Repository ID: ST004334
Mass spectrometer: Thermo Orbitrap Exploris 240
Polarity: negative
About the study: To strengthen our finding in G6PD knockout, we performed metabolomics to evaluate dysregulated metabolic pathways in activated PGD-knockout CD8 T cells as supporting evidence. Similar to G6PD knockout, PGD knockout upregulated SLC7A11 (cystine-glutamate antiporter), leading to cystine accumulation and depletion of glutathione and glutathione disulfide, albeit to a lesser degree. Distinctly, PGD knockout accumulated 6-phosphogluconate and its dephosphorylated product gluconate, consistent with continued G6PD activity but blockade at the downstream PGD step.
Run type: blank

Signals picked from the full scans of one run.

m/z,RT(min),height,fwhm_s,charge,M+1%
340.939,7.29,5.4e3,40,-,-
280.963,7.29,4.1e3,21,-,-
327.886,7.29,3.4e3,26,-,-
284.894,7.29,3.3e3,19,-,-
205.974,7.29,3.2e3,43,-,-
197.082,7.29,3.0e3,18,-,-
262.955,7.32,8.2e3,40,-,-
172.098,7.32,5.3e3,17,-,-
246.805,7.32,4.6e3,35,-,-
316.727,7.32,2.7e3,21,-,-
143.992,7.36,6.1e4,35,-,-
101.981,7.36,8.5e3,56,-,-
368.976,7.36,7.9e3,36,-,-
322.973,7.36,6.0e3,29,-,-
263.013,7.36,5.3e3,36,-,-
203.869,7.36,5.0e3,35,-,-
205.867,7.36,4.7e3,43,-,-
398.981,7.36,4.4e3,21,-,-
289.948,7.36,4.2e3,25,-,-
205.108,7.36,4.1e3,74,-,-
214.833,7.39,6.5e4,45,-,-
202.988,7.39,6.1e4,19,-,-
180.957,7.39,5.4e4,23,-,-
182.964,7.39,5.3e4,19,-,-
116.973,7.39,4.2e4,38,-,-
184.961,7.39,2.8e4,19,-,-
186.960,7.39,1.8e4,19,-,-
228.951,7.39,1.4e4,21,-,-
340.923,7.39,5.5e3,47,-,-
300.930,7.39,4.8e3,18,-,-
222.937,7.39,4.3e3,55,-,-
218.922,7.39,4.0e3,23,-,-
248.035,7.39,3.6e3,14,-,-
216.926,7.39,3.6e3,15,-,-
380.932,7.39,3.4e3,17,-,-
210.931,7.39,3.0e3,10,-,-
187.010,7.42,7.6e4,23,-,-
220.960,7.42,3.4e4,25,-,-
226.954,7.42,2.9e4,19,-,-
176.950,7.42,1.5e4,23,-,-
227.129,7.42,1.3e4,12,-,-
118.970,7.42,1.0e4,38,-,-
119.947,7.42,5.9e3,39,-,-
178.966,7.42,3.6e3,18,-,-
196.900,7.42,2.6e3,16,-,-
212.835,7.45,5.8e4,49,-,-
222.956,7.45,1.3e4,23,-,-
230.950,7.45,1.0e4,23,-,-
176.970,7.45,9.8e3,25,-,-
189.007,7.45,8.3e3,23,-,-
208.935,7.45,3.6e3,25,-,-
127.897,7.49,4.6e4,68,-,-
216.830,7.49,2.2e4,45,-,-
94.990,7.49,6.5e3,16,-,-
158.910,7.49,5.7e3,18,-,-
105.019,7.49,5.6e3,20,-,-
124.950,7.49,5.0e3,33,-,-
351.103,7.49,5.0e3,43,-,-
168.949,7.52,2.8e4,37,-,-
96.970,7.52,1.5e4,43,-,-
214.935,7.52,6.2e3,37,-,-
118.952,7.52,4.5e3,54,-,-
98.967,7.52,4.3e3,29,-,-
186.114,7.52,3.9e3,16,-,-
198.991,7.52,3.4e3,23,-,-
238.889,7.52,3.4e3,39,-,-
242.980,7.52,3.3e3,14,-,-
128.954,7.52,3.1e3,16,-,-
170.945,7.55,1.5e4,37,-,-
212.938,7.55,1.3e4,39,-,-
124.959,7.55,8.5e3,35,-,-
126.956,7.55,5.7e3,20,-,-
145.971,7.58,1.2e4,60,-,-
122.951,7.58,1.1e4,35,-,-
172.944,7.58,9.3e3,37,-,-
222.864,7.58,6.8e3,41,-,-
262.872,7.58,3.6e3,29,-,-
148.907,7.62,1.4e4,54,-,-
162.935,7.62,1.1e4,31,-,-
166.941,7.62,8.5e3,37,-,-
162.968,7.62,4.9e3,39,-,-
174.966,7.62,4.5e3,72,-,-
168.939,7.62,4.2e3,27,-,-
166.994,7.65,2.3e4,51,-,-
153.878,7.65,7.9e3,39,-,-
225.062,7.65,6.8e3,51,-,-
178.880,7.65,4.0e3,39,-,-
372.877,7.65,3.9e3,72,-,-
183.005,7.65,3.6e3,31,-,-
306.909,7.65,3.2e3,53,-,-
180.872,7.68,3.4e4,41,-,-
160.939,7.68,3.4e4,31,-,-
272.958,7.68,2.1e4,45,-,-
206.944,7.68,1.9e4,31,-,-
246.930,7.68,1.6e4,80,-,-
231.829,7.68,1.1e4,41,-,-
208.940,7.68,7.5e3,31,-,-
224.862,7.68,6.3e3,43,-,-
207.051,7.68,6.1e3,37,-,-
248.940,7.68,6.0e3,49,-,-
250.964,7.68,4.3e3,17,-,-
308.855,7.68,4.1e3,68,-,-
244.807,7.68,4.0e3,37,-,-
305.056,7.68,3.8e3,8,-,-
252.063,7.68,3.7e3,27,-,-
260.953,7.68,3.0e3,16,-,-
260.122,7.68,2.9e3,33,-,-
89.941,7.71,6.8e4,47,-,-
110.943,7.71,1.1e4,19,-,-
362.890,7.71,1.0e4,17,-,-
108.936,7.71,6.9e3,18,-,-
356.903,7.71,6.7e3,111,-,-
194.989,7.71,5.9e3,27,-,-
235.825,7.71,5.6e3,43,-,-
412.823,7.71,4.5e3,63,-,-
402.883,7.71,4.4e3,12,-,-
292.975,7.71,3.3e3,23,-,-
216.909,7.71,3.0e3,19,-,-
227.002,7.71,2.9e3,14,-,-
161.885,7.71,2.7e3,19,-,-
189.838,7.75,6.7e4,43,-,-
146.909,7.75,4.0e4,52,-,-
232.966,7.75,3.7e4,41,-,-
152.978,7.75,2.2e4,16,-,-
334.115,7.75,1.4e4,33,-,-
156.930,7.75,1.3e4,21,-,-
338.928,7.75,1.1e4,43,-,-
102.957,7.75,1.1e4,21,-,-
148.919,7.75,1.1e4,16,-,-
98.907,7.75,9.4e3,21,-,-
253.075,7.75,7.2e3,43,-,-
228.958,7.75,6.8e3,68,-,-
182.870,7.75,6.7e3,41,-,-
133.931,7.75,6.6e3,47,-,-
209.067,7.75,6.5e3,14,-,-
250.940,7.75,5.9e3,74,-,-
210.846,7.75,5.9e3,37,-,-
152.925,7.75,5.4e3,18,-,-
288.932,7.75,5.0e3,43,-,-
243.160,7.75,4.9e3,16,-,-
212.844,7.75,4.7e3,35,-,-
208.953,7.75,4.1e3,10,-,-
235.940,7.75,3.6e3,12,-,-
226.084,7.75,3.3e3,16,-,-
266.914,7.75,3.1e3,39,-,-
274.925,7.75,3.1e3,10,-,-
174.955,7.78,9.8e4,39,-,-
256.927,7.78,6.7e4,23,-,-
187.840,7.78,5.8e4,45,-,-
218.950,7.78,5.5e4,14,-,-
178.874,7.78,3.8e4,41,-,-
158.979,7.78,3.6e4,18,1,11
129.976,7.78,3.5e4,19,-,-
206.929,7.78,3.1e4,23,-,-
146.923,7.78,2.9e4,18,-,-
91.939,7.78,2.7e4,45,-,-
272.901,7.78,2.7e4,21,-,-
154.933,7.78,2.6e4,23,-,-
258.943,7.78,2.4e4,16,-,-
296.920,7.78,2.2e4,23,-,-
191.835,7.78,2.0e4,45,-,-
192.929,7.78,1.7e4,18,-,-
130.984,7.78,1.7e4,16,-,-
128.960,7.78,1.6e4,21,-,-
233.827,7.78,1.4e4,41,-,-
165.022,7.78,1.4e4,37,-,-
128.981,7.78,1.3e4,23,-,-
234.924,7.78,1.1e4,14,-,-
150.962,7.78,1.1e4,19,-,-
324.915,7.78,9.4e3,18,-,-
288.887,7.78,9.0e3,80,-,-
266.942,7.78,8.9e3,35,-,-
158.928,7.78,8.8e3,21,-,-
312.894,7.78,8.7e3,19,-,-
199.866,7.78,7.8e3,37,-,-
184.938,7.78,7.6e3,25,-,-
198.923,7.78,7.2e3,18,-,-
140.966,7.78,7.0e3,78,-,-
250.910,7.78,6.4e3,25,-,-
194.924,7.78,6.2e3,16,-,-
274.917,7.78,5.8e3,14,-,-
187.005,7.78,5.7e3,31,-,-
155.877,7.78,5.7e3,33,-,-
286.938,7.78,5.7e3,10,-,-
163.061,7.78,5.4e3,16,-,-
378.864,7.78,5.2e3,19,-,-
121.913,7.78,5.0e3,43,-,-
378.921,7.78,4.7e3,39,-,-
340.944,7.78,4.5e3,10,-,-
293.161,7.78,4.4e3,64,-,-
206.937,7.78,4.3e3,29,-,-
90.933,7.78,4.3e3,18,-,-
394.895,7.78,4.0e3,14,-,-
290.903,7.78,3.9e3,16,-,-
410.824,7.78,3.9e3,45,-,-
354.903,7.78,3.8e3,41,-,-
180.973,7.78,3.8e3,8,-,-
268.883,7.78,3.6e3,14,-,-
344.864,7.78,3.5e3,23,-,-
240.982,7.78,3.4e3,8,-,-
228.964,7.78,3.4e3,12,-,-
193.833,7.78,3.2e3,17,-,-
304.861,7.78,3.0e3,31,-,-
86.025,7.78,3.0e3,12,-,-
522.807,7.78,3.0e3,14,-,-
84.991,7.81,8.3e4,51,-,-
251.059,7.81,4.9e4,45,-,-
140.986,7.81,3.8e4,43,-,-
103.040,7.81,3.4e4,21,-,-
146.961,7.81,2.8e4,21,-,-
177.077,7.81,2.1e4,21,-,-
89.026,7.81,1.3e4,25,-,-
224.078,7.81,1.1e4,35,-,-
287.036,7.81,1.0e4,41,-,-
185.093,7.81,9.5e3,49,-,-
117.056,7.81,8.2e3,39,-,-
197.868,7.81,8.0e3,39,-,-
300.953,7.81,7.4e3,21,-,-
212.933,7.81,6.6e3,16,-,-
89.027,7.81,6.0e3,14,-,-
130.051,7.81,4.6e3,276,-,-
200.920,7.81,4.3e3,16,-,-
254.997,7.81,4.1e3,19,-,-
281.070,7.81,4.1e3,49,-,-
202.918,7.81,3.9e3,14,-,-
289.033,7.81,3.7e3,31,-,-
163.052,7.81,3.6e3,56,-,-
138.988,7.81,3.3e3,37,-,-
172.994,7.84,6.2e4,35,1,9
144.999,7.84,2.0e4,37,-,-
218.963,7.84,1.1e4,53,-,-
118.966,7.84,8.6e3,29,-,-
114.020,7.84,5.5e3,10,-,-
164.072,7.84,5.5e3,68,-,-
133.051,7.84,4.7e3,21,-,-
243.000,7.84,4.6e3,25,-,-
229.144,7.84,3.6e3,8,-,-
134.047,7.84,3.6e3,29,-,-
308.952,7.84,3.4e3,10,-,-
332.913,7.84,2.9e3,19,-,-
188.972,7.87,6.1e4,37,-,-
116.072,7.87,2.6e4,49,-,-
160.977,7.87,1.8e4,47,-,-
202.997,7.87,8.7e3,10,-,-
226.949,7.87,7.3e3,43,-,-
309.102,7.87,4.3e3,62,-,-
434.842,7.87,3.7e3,53,-,-
176.970,7.91,8.6e3,17,-,-
230.950,7.91,8.0e3,19,-,-
314.969,7.91,6.7e3,45,-,-
216.934,7.91,4.2e3,31,-,-
116.043,7.91,3.5e3,78,-,-
212.990,7.91,3.2e3,33,-,-
128.954,7.91,3.0e3,8,-,-
202.988,7.94,6.7e4,12,-,-
114.056,7.94,5.9e4,47,-,-
182.964,7.94,4.3e4,17,-,-
226.954,7.94,2.4e4,17,-,-
184.961,7.94,2.3e4,16,-,-
176.950,7.94,1.3e4,17,-,-
186.960,7.94,1.3e4,17,-,-
228.951,7.94,1.1e4,19,-,-
300.930,7.94,6.1e3,8,-,-
248.997,7.94,3.5e3,31,-,-
167.852,7.94,3.4e3,74,-,-
242.980,7.94,3.4e3,10,-,-
256.996,7.94,3.2e3,12,-,-
187.010,7.97,9.1e4,16,1,9
142.975,7.97,9.8e3,19,-,-
283.029,7.97,4.9e3,10,-,-
209.004,7.97,4.8e3,43,-,-
131.091,7.97,4.5e3,45,-,-
269.013,7.97,4.5e3,39,-,-
201.855,7.97,3.4e3,41,-,-
215.129,7.97,3.2e3,10,-,-
132.030,8.00,1.2e4,12,-,-
227.693,8.00,8.4e3,41,-,-
156.943,8.00,7.4e3,86,-,-
264.979,8.00,4.7e3,23,-,-
241.018,8.00,4.5e3,21,-,-
238.969,8.00,4.1e3,12,-,-
181.014,8.00,3.1e3,14,-,-
355.872,8.00,2.9e3,17,-,-
115.004,8.04,4.5e4,14,-,-
128.035,8.04,2.2e4,45,-,-
90.971,8.04,1.9e4,31,-,-
235.119,8.04,1.5e4,153,-,-
71.014,8.04,8.4e3,25,-,-
144.030,8.04,3.6e3,14,-,-
346.927,8.04,3.6e3,16,-,-
322.968,8.04,3.2e3,12,-,-
251.839,8.04,3.0e3,19,-,-
323.081,8.04,3.0e3,21,-,-
180.957,8.07,4.0e4,27,-,-
182.955,8.07,1.6e4,27,-,-
136.967,8.07,8.8e3,192,-,-
88.004,8.07,4.8e3,64,-,-
307.086,8.07,4.4e3,78,-,-
240.945,8.07,3.7e3,43,-,-
74.025,8.07,3.3e3,29,-,-
199.007,8.07,3.3e3,10,-,-
379.196,8.07,3.1e3,8,-,-
88.040,8.10,9.4e3,68,-,-
349.186,8.10,5.3e3,19,-,-
267.054,8.10,5.1e3,37,-,-
354.960,8.10,4.6e3,43,-,-
181.928,8.10,4.1e3,25,-,-
138.965,8.10,4.0e3,39,-,-
522.806,8.10,3.9e3,10,-,-
432.815,8.10,3.5e3,41,-,-
302.891,8.10,3.2e3,35,-,-
306.990,8.10,3.0e3,14,-,-
105.936,8.13,9.2e3,21,-,-
105.019,8.13,7.4e3,29,-,-
365.181,8.13,7.2e3,14,-,-
196.867,8.13,7.0e3,31,-,-
116.035,8.13,5.7e3,16,-,-
198.959,8.13,4.5e3,41,-,-
107.934,8.13,3.9e3,16,-,-
347.884,8.13,3.9e3,39,-,-
195.051,8.13,3.8e3,17,-,-
456.834,8.13,3.4e3,64,-,-
287.893,8.13,2.7e3,8,-,-
321.156,8.17,2.7e4,10,-,-
348.129,8.17,1.2e4,107,-,-
275.114,8.17,8.1e3,51,-,-
116.960,8.17,6.6e3,54,-,-
154.966,8.17,6.6e3,8,-,-
305.161,8.17,6.5e3,12,-,-
303.145,8.17,6.2e3,17,-,-
135.045,8.17,5.6e3,274,-,-
231.124,8.17,4.7e3,60,-,-
257.103,8.17,4.3e3,17,-,-
261.098,8.17,4.0e3,12,-,-
315.145,8.17,3.4e3,81,-,-
165.020,8.20,4.9e4,16,-,-
291.145,8.20,4.1e4,12,-,-
263.114,8.20,3.7e4,14,-,-
187.098,8.20,3.4e4,12,-,-
307.140,8.20,2.8e4,12,-,-
103.999,8.20,2.8e4,29,-,-
289.130,8.20,1.9e4,17,-,-
306.041,8.20,1.8e4,8,-,-
171.066,8.20,1.8e4,33,-,-
247.119,8.20,1.7e4,14,-,-
245.103,8.20,9.0e3,19,-,-
194.869,8.20,8.2e3,31,-,-
231.087,8.20,8.0e3,50,-,-
408.911,8.20,4.7e3,321,-,-
127.076,8.20,4.5e3,85,-,-
273.098,8.20,4.3e3,72,-,-
257.067,8.20,4.1e3,10,-,-
482.871,8.20,4.0e3,105,-,-
129.019,8.23,5.6e4,16,-,-
233.103,8.23,1.3e4,54,-,-
215.056,8.23,5.2e3,43,-,-
72.993,8.23,4.1e3,58,-,-
336.965,8.23,3.8e3,33,-,-
178.934,8.23,3.5e3,72,-,-
243.087,8.23,3.4e3,21,-,-
246.904,8.23,3.4e3,70,-,-
199.061,8.23,2.8e3,23,-,-
157.051,8.26,1.5e4,39,-,-
234.933,8.26,1.4e4,35,-,-
316.878,8.26,5.1e3,62,-,-
292.892,8.26,4.1e3,31,-,-
142.051,8.26,3.2e3,168,-,-
232.925,8.30,2.3e4,50,-,-
138.999,8.30,6.5e3,83,-,-
219.087,8.30,6.2e3,62,-,-
215.838,8.30,4.6e3,144,-,-
268.130,8.30,3.9e3,87,-,-
310.902,8.30,3.6e3,21,-,-
85.029,8.33,3.7e4,87,-,-
173.958,8.33,3.0e4,83,1,13
194.940,8.33,2.5e4,41,-,-
276.932,8.33,1.7e4,72,-,-
300.905,8.33,1.6e4,47,-,-
94.980,8.33,1.5e4,8,-,-
258.921,8.33,8.8e3,93,-,-
278.923,8.33,4.8e3,37,-,-
141.013,8.33,4.1e3,70,-,-
422.842,8.33,3.9e3,43,-,-
358.945,8.33,3.2e3,37,-,-
288.109,8.36,1.2e4,120,-,-
406.868,8.36,7.4e3,66,-,-
336.899,8.36,6.3e3,62,-,-
275.936,8.36,4.8e3,62,-,-
277.931,8.36,3.3e3,25,-,-
168.066,8.36,3.2e3,62,-,-
188.966,8.36,3.1e3,47,-,-
205.867,8.36,3.1e3,16,-,-
382.906,8.36,3.0e3,19,-,-
359.890,8.36,2.8e3,37,-,-
298.914,8.39,1.2e4,50,-,-
276.943,8.39,1.2e4,56,-,-
360.887,8.39,9.9e3,80,-,-
322.950,8.39,5.2e3,56,-,-
298.925,8.39,4.4e3,45,-,-
344.931,8.39,3.4e3,54,-,-
